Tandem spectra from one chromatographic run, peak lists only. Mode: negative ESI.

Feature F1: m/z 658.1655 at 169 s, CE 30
(462.9855, 4) (518.1826, 12) (546.1760, 4) (548.2018, 5) (578.1965, 12) (587.2128, 3) (590.1537, 14) (622.1060, 5) (622.2029, 13) (658.1700, 100)

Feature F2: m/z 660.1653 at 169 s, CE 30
(452.1270, 4) (520.1784, 10) (548.1690, 14) (578.1888, 11) (580.2105, 8) (592.1531, 12) (622.1014, 3) (622.1976, 8) (658.4938, 12) (660.1708, 100)

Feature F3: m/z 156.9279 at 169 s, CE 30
(61.9907, 100)

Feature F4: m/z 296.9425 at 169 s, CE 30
(152.9392, 99) (154.9275, 100)

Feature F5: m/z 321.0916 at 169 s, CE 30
(46.9959, 100)

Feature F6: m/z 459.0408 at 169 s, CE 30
(193.9789, 100)

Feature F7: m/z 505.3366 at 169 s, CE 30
(78.9580, 2) (237.0701, 4) (255.2284, 15) (403.2483, 10) (403.2652, 2) (421.2731, 13) (505.3409, 100)

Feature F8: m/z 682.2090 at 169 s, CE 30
(409.3109, 26) (546.1863, 52) (578.1952, 100) (590.1610, 43) (628.4117, 92) (630.4194, 100) (630.4410, 32) (632.3989, 56) (632.4218, 24) (682.2133, 67)

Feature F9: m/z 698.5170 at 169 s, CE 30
(197.9716, 1) (698.5272, 100)

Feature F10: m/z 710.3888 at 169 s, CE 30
(435.3405, 5) (660.4018, 100) (660.4266, 12)

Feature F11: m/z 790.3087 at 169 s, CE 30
(146.8617, 100) (146.8690, 86) (740.3213, 96)

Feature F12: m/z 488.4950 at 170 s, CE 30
(140.9773, 46) (142.9781, 31) (246.9799, 30) (248.9818, 71) (301.9765, 100)

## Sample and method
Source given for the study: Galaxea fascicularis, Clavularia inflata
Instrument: ABI Sciex 6600 TripleTOF
Preparation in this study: Frozen holobiont ground, extracted with methanol/acetonitrile/water (2:2:1), dried, reconstituted in acetonitrile/water; HILIC (BEH Amide) LC-MS/MS on TripleTOF 6600, IDA, positive and negative modes.
Study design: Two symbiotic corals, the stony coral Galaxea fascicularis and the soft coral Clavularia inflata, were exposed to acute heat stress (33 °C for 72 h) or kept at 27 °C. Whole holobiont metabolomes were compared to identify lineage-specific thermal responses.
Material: whole coral holobiont
Treatment: heat stress (33 °C)
Time: 72 h
Method: HILIC, negative mode
Study: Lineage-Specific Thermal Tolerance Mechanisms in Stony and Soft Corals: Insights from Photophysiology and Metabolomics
